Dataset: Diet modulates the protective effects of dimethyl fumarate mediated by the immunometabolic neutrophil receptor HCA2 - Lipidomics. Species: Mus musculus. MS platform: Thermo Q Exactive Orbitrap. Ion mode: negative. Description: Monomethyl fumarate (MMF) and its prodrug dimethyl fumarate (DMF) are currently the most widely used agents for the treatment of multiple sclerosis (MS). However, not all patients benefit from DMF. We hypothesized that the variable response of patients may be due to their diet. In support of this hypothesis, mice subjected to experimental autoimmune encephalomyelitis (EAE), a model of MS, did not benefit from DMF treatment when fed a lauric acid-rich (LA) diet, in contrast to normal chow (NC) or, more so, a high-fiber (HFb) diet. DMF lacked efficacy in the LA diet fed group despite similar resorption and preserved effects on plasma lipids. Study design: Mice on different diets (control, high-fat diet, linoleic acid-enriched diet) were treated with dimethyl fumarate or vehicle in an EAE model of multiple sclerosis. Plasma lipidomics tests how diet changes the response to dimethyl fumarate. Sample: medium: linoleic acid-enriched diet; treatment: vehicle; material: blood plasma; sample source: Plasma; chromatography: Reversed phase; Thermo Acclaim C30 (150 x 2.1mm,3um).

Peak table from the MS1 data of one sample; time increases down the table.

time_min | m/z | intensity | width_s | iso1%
36.19 | 672.446 | 6.6e4 | 19 | -
36.19 | 668.366 | 6.2e4 | 99 | -
36.19 | 725.853 | 6.0e4 | 71 | -
36.19 | 670.731 | 6.0e4 | 17 | -
36.19 | 553.840 | 5.9e4 | 11 | -
36.19 | 619.772 | 5.6e4 | 30 | -
36.19 | 638.337 | 5.6e4 | 19 | 40
36.19 | 488.829 | 5.0e4 | 32 | -
36.19 | 684.747 | 4.7e4 | 19 | -
36.19 | 537.769 | 4.6e4 | 17 | -
36.19 | 799.554 | 4.5e4 | 51 | -
36.19 | 679.397 | 4.4e4 | 35 | -
36.19 | 380.885 | 4.3e4 | 15 | -
36.19 | 718.481 | 4.3e4 | 17 | -
36.19 | 667.372 | 4.2e4 | 20 | -
36.19 | 434.893 | 4.0e4 | 32 | -
36.19 | 656.716 | 3.9e4 | 15 | -
36.19 | 688.430 | 3.8e4 | 28 | -
36.19 | 929.818 | 3.8e4 | 23 | -
36.19 | 707.429 | 3.8e4 | 34 | -
36.19 | 556.816 | 3.7e4 | 39 | -
36.19 | 569.855 | 3.7e4 | 54 | -
36.19 | 691.452 | 3.6e4 | 20 | 65
36.19 | 690.413 | 3.5e4 | 28 | -
36.19 | 502.780 | 3.4e4 | 40 | -
36.21 | 624.804 | 6.1e4 | 77 | -
36.21 | 589.880 | 4.6e4 | 337 | -
36.21 | 861.829 | 4.3e4 | 36 | -
36.21 | 674.725 | 4.2e4 | 19 | -
36.23 | 521.892 | 3.8e4 | 163 | -
36.27 | 793.840 | 4.6e4 | 67 | -
36.27 | 570.833 | 4.0e4 | 28 | -
36.27 | 842.784 | 3.4e4 | 167 | -
36.36 | 1014.823 | 3.7e4 | 21 | -
36.67 | 503.882 | 4.0e4 | 17 | -
36.67 | 983.789 | 3.9e4 | 42 | -
36.67 | 639.858 | 3.9e4 | 8 | -
36.70 | 860.848 | 9.1e5 | 9 | 15
36.70 | 928.836 | 8.7e5 | 9 | 15
36.70 | 996.823 | 7.3e5 | 9 | 18
36.70 | 738.889 | 7.3e5 | 9 | 10
36.70 | 602.914 | 6.6e5 | 22 | 12
36.70 | 806.876 | 6.4e5 | 10 | 11
36.70 | 1064.810 | 6.2e5 | 9 | 20
36.70 | 670.902 | 5.6e5 | 23 | 15
36.70 | 942.851 | 4.7e5 | 9 | 15
36.70 | 1132.797 | 4.6e5 | 9 | 22
36.70 | 534.926 | 4.6e5 | 23 | 8
36.70 | 874.864 | 4.5e5 | 10 | 17
36.70 | 1010.839 | 4.2e5 | 9 | 25
36.70 | 1200.785 | 3.7e5 | 9 | 27
36.70 | 1078.826 | 3.6e5 | 9 | 22
36.70 | 1146.814 | 3.0e5 | 9 | 22
36.70 | 1003.831 | 3.0e5 | 9 | -
36.70 | 1268.772 | 2.7e5 | 9 | 29
36.70 | 969.837 | 2.7e5 | 9 | -
36.70 | 1214.802 | 2.7e5 | 9 | -
36.70 | 1336.758 | 2.7e5 | 9 | 43
36.70 | 1282.787 | 2.6e5 | 9 | -
36.70 | 1350.774 | 2.5e5 | 9 | 22
36.70 | 962.829 | 2.4e5 | 10 | -
36.70 | 1037.826 | 2.2e5 | 7 | -
36.70 | 1472.733 | 2.1e5 | 9 | -
36.70 | 826.854 | 2.0e5 | 10 | -
36.70 | 1030.817 | 2.0e5 | 9 | 63
36.70 | 765.874 | 2.0e5 | 9 | -
36.70 | 1404.746 | 2.0e5 | 9 | -
36.70 | 1418.763 | 1.9e5 | 9 | 33
36.70 | 901.850 | 1.9e5 | 10 | -
36.70 | 1071.817 | 1.9e5 | 7 | 31
36.70 | 894.841 | 1.8e5 | 9 | -
36.70 | 833.863 | 1.7e5 | 10 | -
36.70 | 1486.751 | 1.7e5 | 9 | 53
36.70 | 1044.831 | 1.7e5 | 9 | -
36.70 | 758.866 | 1.7e5 | 9 | -
36.70 | 1241.784 | 1.6e5 | 9 | -
36.70 | 799.869 | 1.6e5 | 10 | -
36.70 | 1166.791 | 1.5e5 | 11 | -
36.70 | 466.938 | 1.5e5 | 22 | -
36.70 | 1445.747 | 1.4e5 | 7 | -
36.70 | 820.892 | 1.4e5 | 11 | -
36.70 | 956.869 | 1.3e5 | 10 | -
36.70 | 1207.795 | 1.3e5 | 7 | -
36.70 | 752.905 | 1.2e5 | 15 | -
36.70 | 1248.794 | 1.2e5 | 10 | -
36.70 | 616.930 | 1.2e5 | 22 | -
36.70 | 1133.295 | 1.2e5 | 14 | 89
36.70 | 684.917 | 1.1e5 | 21 | -
36.70 | 731.881 | 1.1e5 | 7 | -
36.70 | 772.883 | 1.1e5 | 11 | -
36.70 | 908.859 | 1.0e5 | 11 | -
36.70 | 690.879 | 1.0e5 | 9 | -
36.70 | 1024.856 | 9.6e4 | 11 | -
36.70 | 643.852 | 9.6e4 | 487 | -
36.70 | 1316.777 | 9.5e4 | 7 | -
36.70 | 997.321 | 9.4e4 | 8 | 137
36.70 | 976.847 | 9.4e4 | 9 | -
36.70 | 1092.843 | 9.2e4 | 11 | -
36.70 | 840.870 | 9.1e4 | 9 | -
36.70 | 1554.739 | 8.8e4 | 9 | -
36.70 | 970.339 | 8.8e4 | 9 | -
36.70 | 1540.720 | 8.7e4 | 9 | -
36.70 | 697.887 | 7.9e4 | 9 | -
36.70 | 1228.815 | 7.0e4 | 9 | -
36.70 | 1432.774 | 7.0e4 | 11 | -
36.70 | 766.376 | 6.6e4 | 15 | -
36.70 | 1296.800 | 6.5e4 | 9 | -
36.70 | 605.756 | 6.0e4 | 8 | -
36.70 | 1160.831 | 5.5e4 | 18 | -
36.70 | 1038.817 | 5.5e4 | 16 | -
36.70 | 1364.786 | 4.9e4 | 12 | -
36.70 | 1568.744 | 3.9e4 | 10 | -
36.70 | 533.021 | 3.7e4 | 13 | -
36.76 | 452.923 | 4.4e5 | 10 | -
36.76 | 935.844 | 2.2e5 | 7 | -
36.76 | 867.857 | 1.7e5 | 7 | -
36.76 | 1098.803 | 1.7e5 | 7 | -
36.76 | 1173.800 | 1.5e5 | 7 | 46
36.76 | 1302.763 | 1.1e5 | 9 | -
36.76 | 902.839 | 6.6e4 | 14 | -
36.76 | 834.849 | 6.6e4 | 14 | -
36.76 | 1106.803 | 5.9e4 | 11 | -
36.76 | 672.860 | 5.4e4 | 10 | -
36.76 | 1188.806 | 5.4e4 | 10 | -
36.76 | 740.848 | 5.0e4 | 15 | -
36.76 | 984.843 | 4.8e4 | 10 | -
36.76 | 398.951 | 4.7e4 | 18 | -
36.76 | 668.842 | 4.5e4 | 19 | -
36.76 | 532.866 | 4.0e4 | 15 | -
36.76 | 780.878 | 3.9e4 | 21 | -
36.76 | 600.855 | 3.9e4 | 44 | -
36.76 | 736.830 | 3.6e4 | 26 | -
36.76 | 1120.816 | 3.3e4 | 11 | -
36.80 | 694.863 | 2.0e5 | 6 | -
36.80 | 762.851 | 1.9e5 | 5 | -
36.80 | 830.839 | 1.9e5 | 6 | -
36.80 | 626.875 | 1.9e5 | 5 | -
36.80 | 898.826 | 1.7e5 | 5 | -
36.80 | 966.814 | 1.1e5 | 6 | -
36.80 | 844.855 | 9.0e4 | 5 | -
36.80 | 766.862 | 7.9e4 | 16 | -
36.80 | 912.843 | 7.8e4 | 9 | -
36.80 | 698.874 | 7.3e4 | 16 | -
36.80 | 560.903 | 6.8e4 | 12 | -
36.80 | 630.887 | 6.2e4 | 17 | -
36.80 | 782.915 | 5.2e4 | 12 | -
36.80 | 690.951 | 5.1e4 | 6 | -
36.80 | 850.903 | 5.0e4 | 12 | -
36.80 | 714.927 | 4.8e4 | 9 | -
36.80 | 968.821 | 4.6e4 | 10 | -
36.80 | 918.891 | 4.4e4 | 12 | -
36.80 | 970.826 | 4.3e4 | 19 | -
36.82 | 558.887 | 1.5e5 | 6 | -
36.84 | 383.982 | 1.3e5 | 14 | -
36.84 | 458.002 | 1.2e5 | 13 | -
36.84 | 532.020 | 7.8e4 | 16 | -
36.84 | 606.039 | 4.9e4 | 16 | -
36.84 | 598.855 | 3.8e4 | 7 | -
36.87 | 500.786 | 1.2e5 | 10 | 13
36.87 | 514.801 | 1.1e5 | 9 | -
36.87 | 498.786 | 8.4e4 | 12 | 19
36.87 | 512.801 | 7.2e4 | 10 | -
36.87 | 394.891 | 5.7e4 | 7 | -
36.87 | 516.796 | 3.9e4 | 7 | -
36.87 | 819.910 | 3.5e4 | 10 | -
36.89 | 887.898 | 4.1e4 | 12 | -
36.89 | 344.006 | 3.8e4 | 15 | -
36.89 | 1023.874 | 3.6e4 | 13 | -
36.91 | 683.935 | 4.3e4 | 18 | -
36.91 | 615.947 | 3.8e4 | 20 | -
36.91 | 1159.849 | 3.3e4 | 9 | -
36.94 | 469.782 | 2.1e5 | 6 | 12
36.94 | 483.798 | 1.7e5 | 10 | -
36.94 | 497.814 | 7.1e4 | 9 | -
36.94 | 674.727 | 6.7e4 | 12 | -
36.94 | 413.792 | 6.0e4 | 7 | -
36.94 | 660.711 | 5.1e4 | 9 | -
36.94 | 547.959 | 4.8e4 | 23 | -
36.94 | 483.834 | 4.2e4 | 9 | -
36.94 | 481.803 | 3.9e4 | 9 | -
36.94 | 467.787 | 3.8e4 | 9 | -
36.94 | 751.922 | 3.6e4 | 17 | -
36.94 | 395.782 | 3.3e4 | 7 | -
36.96 | 465.788 | 3.6e4 | 12 | -
37.31 | 469.784 | 1.0e5 | 18 | -
37.31 | 483.800 | 9.8e4 | 6 | -
37.31 | 352.855 | 3.9e4 | 13 | -
37.61 | 469.783 | 1.5e5 | 8 | -
37.61 | 498.786 | 9.7e4 | 8 | -
37.61 | 512.802 | 7.4e4 | 8 | -
37.61 | 352.855 | 6.4e4 | 8 | -
37.61 | 465.789 | 5.7e4 | 7 | 21
37.61 | 479.805 | 5.5e4 | 7 | -
37.61 | 366.871 | 5.4e4 | 8 | -
37.61 | 674.728 | 5.2e4 | 8 | -
37.61 | 656.718 | 5.0e4 | 8 | -
